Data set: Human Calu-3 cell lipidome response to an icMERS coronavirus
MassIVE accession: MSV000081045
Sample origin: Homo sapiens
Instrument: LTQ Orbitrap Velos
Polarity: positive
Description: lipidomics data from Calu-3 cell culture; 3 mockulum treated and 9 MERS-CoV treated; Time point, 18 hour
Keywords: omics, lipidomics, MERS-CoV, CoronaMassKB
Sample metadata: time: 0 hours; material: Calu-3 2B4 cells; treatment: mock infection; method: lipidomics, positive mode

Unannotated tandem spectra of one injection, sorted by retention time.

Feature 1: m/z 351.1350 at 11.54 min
Peak m/z	INTENSITY
333.246	999
229.193	275
293.227	232
334.314	197
295.112	156
315.238	143
209.152	99
291.238	95
189.159	85
267.221	84
139.087	80
225.117	76
149.062	68
269.004	64
277.211	63
123.111	61
324.986	58
201.052	55

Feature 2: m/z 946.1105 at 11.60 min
Peak m/z	INTENSITY
233.027	999
197.071	408
185.060	301
141.070	223
169.065	70
115.054	42
865.122	37
337.123	21

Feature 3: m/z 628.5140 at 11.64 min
Peak m/z	INTENSITY
516.449	999
489.450	293
517.441	214
515.509	89
140.072	72
474.410	64
611.470	62
490.457	48
610.738	42
377.352	32
342.423	28
341.358	24

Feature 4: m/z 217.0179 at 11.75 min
Peak m/z	INTENSITY
157.173	999
173.150	698
199.153	484
175.185	289
155.195	276
176.031	275
129.111	120
189.160	112
158.105	108
147.132	92
111.047	43
121.141	29
92.947	28
107.034	25
109.136	23
142.064	21

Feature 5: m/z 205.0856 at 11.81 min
Peak m/z	INTENSITY
163.968	999
163.075	336
109.039	176
187.095	168
148.976	158
188.126	145
121.071	140
146.935	126
135.048	125
177.069	123
161.183	65
148.189	61
164.962	31

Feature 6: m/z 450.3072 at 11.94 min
Peak m/z	INTENSITY
392.366	999
432.291	694
390.080	216
433.466	215
391.277	169
377.362	155
365.719	152
373.345	75
376.311	70
348.235	59
361.193	58
368.392	56
293.003	53
364.681	52
414.367	50
366.429	46
285.267	44
334.124	42

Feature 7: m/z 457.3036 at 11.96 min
Peak m/z	INTENSITY
399.350	999
439.239	387
440.339	120
372.307	97
397.301	96
257.189	73
373.151	69
317.068	67
203.220	58
400.078	52
444.936	52
413.451	51
375.109	49
425.423	48
429.150	48
163.086	46
421.446	45
422.486	42

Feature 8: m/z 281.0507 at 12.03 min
Peak m/z	INTENSITY
281.052	999
123.117	14
263.236	13
265.021	11
221.154	10
263.200	10
245.227	9
104.992	8
149.133	7
224.138	7
109.101	6
151.149	6
95.085	5

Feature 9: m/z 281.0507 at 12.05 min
Peak m/z	INTENSITY
263.175	999
245.184	281
123.079	151
262.246	91
264.253	74
223.174	74
235.156	63
224.216	61
149.133	55
221.139	50
207.163	49
109.014	45
197.117	43
179.196	38
225.199	35
253.190	33
105.011	33
163.185	32

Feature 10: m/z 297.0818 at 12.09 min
Peak m/z	INTENSITY
279.198	999
281.033	913
261.269	122
251.281	79
219.067	70
255.196	65
233.200	53
237.154	42
195.000	41
205.156	28
135.074	26
113.029	26
243.214	25
223.114	25
183.073	24
169.159	24
268.967	22
262.267	21

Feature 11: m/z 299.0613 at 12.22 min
Peak m/z	INTENSITY
283.004	999
177.090	575
199.034	560
281.196	546
271.237	257
239.139	210
225.098	178
243.145	176
99.101	121
135.042	113
282.243	100
215.142	87
253.246	82
169.146	80
263.268	78
149.066	62
257.206	57
182.949	56

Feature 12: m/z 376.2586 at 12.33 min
Peak m/z	INTENSITY
293.182	999
358.342	849
292.230	603
302.145	427
359.310	378
316.085	232
306.269	191
209.256	136
357.275	93
128.917	81
290.808	76
294.050	65
220.189	54
249.187	54
230.003	51
360.124	49
258.213	48
331.379	47

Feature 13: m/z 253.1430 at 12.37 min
Peak m/z	INTENSITY
235.127	999
193.076	244
211.069	243
217.193	231
195.111	218
207.205	216
196.133	167
221.044	164
59.085	140
197.161	128
236.215	105
163.131	83
151.109	81
113.139	80
179.132	80
177.108	74
178.088	56
155.148	54

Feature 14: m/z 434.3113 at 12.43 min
Peak m/z	INTENSITY
376.327	999
417.376	891
416.206	741
321.151	331
323.005	268
185.165	262
324.011	219
322.059	194
335.299	146
171.164	138
337.342	122
370.300	109
375.377	97
406.313	93
210.982	87
161.109	84
378.298	83
345.301	81

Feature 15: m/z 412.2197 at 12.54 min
Peak m/z	INTENSITY
355.150	999
356.158	661
412.221	360
313.153	170
257.090	50
328.163	25
369.215	25
271.093	24
298.081	20

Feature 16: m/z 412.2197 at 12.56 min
Peak m/z	INTENSITY
356.137	999
355.164	349
369.274	155
395.348	105
394.257	104
313.161	98
357.133	45
301.054	32
367.277	27
354.241	22
393.338	21
377.407	21

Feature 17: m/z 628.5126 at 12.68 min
Peak m/z	INTENSITY
516.479	999
489.362	500
517.552	213
611.516	152
515.485	126
474.402	118
490.416	82
377.294	69
610.678	59
140.110	51
341.342	50
342.335	46
527.200	42
593.391	32
583.724	31
585.514	29
614.612	26
557.549	23

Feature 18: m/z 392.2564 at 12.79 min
Peak m/z	INTENSITY
308.187	999
307.185	644
306.182	184
374.244	100
170.142	36
309.172	35
364.251	29

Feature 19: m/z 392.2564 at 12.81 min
Peak m/z	INTENSITY
149.002	999
280.178	720
149.953	600
279.143	488
113.087	231
166.957	231
374.223	196
308.302	82
114.095	79
375.372	58
262.059	56
348.266	36
71.075	24

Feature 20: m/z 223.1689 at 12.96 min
Peak m/z	INTENSITY
205.194	999
165.080	149
109.069	140
182.020	107
147.175	100
207.130	99
177.035	90
181.210	81
139.054	77
153.034	55
95.086	54
163.210	52
152.140	47
149.089	45
57.074	44
121.053	42
167.093	40
136.992	36

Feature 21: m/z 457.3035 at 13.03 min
Peak m/z	INTENSITY
399.213	999
439.318	394
440.373	179
397.248	100
413.186	99
371.915	90
399.816	81
397.947	59
297.177	59
257.108	58
358.443	55
330.162	52
267.075	47
342.953	46
415.219	44
411.501	44
271.180	39
325.401	38

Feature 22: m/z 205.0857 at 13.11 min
Peak m/z	INTENSITY
163.954	999
149.081	571
135.157	300
187.073	235
177.156	224
187.949	150
172.924	114
111.111	102
107.084	92
162.018	87
189.122	80
133.012	66
175.226	61
134.082	56
108.008	55
164.970	55
97.006	55
176.048	54

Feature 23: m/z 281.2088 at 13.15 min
Peak m/z	INTENSITY
263.220	999
245.266	255
264.288	194
207.129	96
193.166	87
223.258	85
221.126	75
235.225	71
123.063	62
161.076	56
225.169	51
239.176	48
151.116	46
175.096	45
167.209	37
96.947	35
246.262	34
169.187	32

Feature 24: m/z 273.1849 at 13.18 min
Peak m/z	INTENSITY
255.137	999
149.029	444
217.137	362
215.144	255
185.107	214
189.157	179
151.110	175
231.243	144
113.030	117
128.883	117
203.165	102
245.293	101
255.978	100
237.188	92
199.097	91
135.053	87
177.104	82
171.027	67

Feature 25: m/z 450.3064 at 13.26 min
Peak m/z	INTENSITY
392.284	999
391.458	387
432.400	256
433.354	217
390.059	127
414.256	124
377.116	110
408.323	71
365.046	68
431.674	62
387.192	57
415.337	55
406.115	50
422.410	44
313.240	43
442.422	42
392.951	41
366.264	36

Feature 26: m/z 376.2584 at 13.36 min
Peak m/z	INTENSITY
358.274	999
293.199	611
359.312	536
302.190	316
256.288	119
209.072	96
357.421	90
320.327	89
294.273	85
270.171	82
317.357	80
292.093	78
257.183	76
340.309	73
316.189	63
303.335	63
305.377	58
97.071	57

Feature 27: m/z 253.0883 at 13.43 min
Peak m/z	INTENSITY
235.151	999
195.063	336
211.092	268
193.028	226
137.085	185
196.220	121
217.255	110
151.021	110
165.216	106
59.063	99
95.110	93
207.159	77
197.165	71
125.165	68
181.042	65
138.106	60
109.025	59
168.987	59

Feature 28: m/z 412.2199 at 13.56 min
Peak m/z	INTENSITY
355.151	999
356.159	693
412.221	483
313.153	194
257.090	45
369.216	33
328.164	25
298.080	24

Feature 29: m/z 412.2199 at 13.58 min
Peak m/z	INTENSITY
356.197	999
355.197	304
369.282	117
313.156	92
357.139	24
395.341	23

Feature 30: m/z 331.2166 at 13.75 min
Peak m/z	INTENSITY
313.200	999
295.152	783
253.034	260
271.243	180
255.085	166
275.199	161
273.133	136
299.284	131
177.135	130
243.123	120
203.148	119
303.290	118
289.259	117
247.102	109
216.990	97
249.034	94
209.168	91
149.131	86
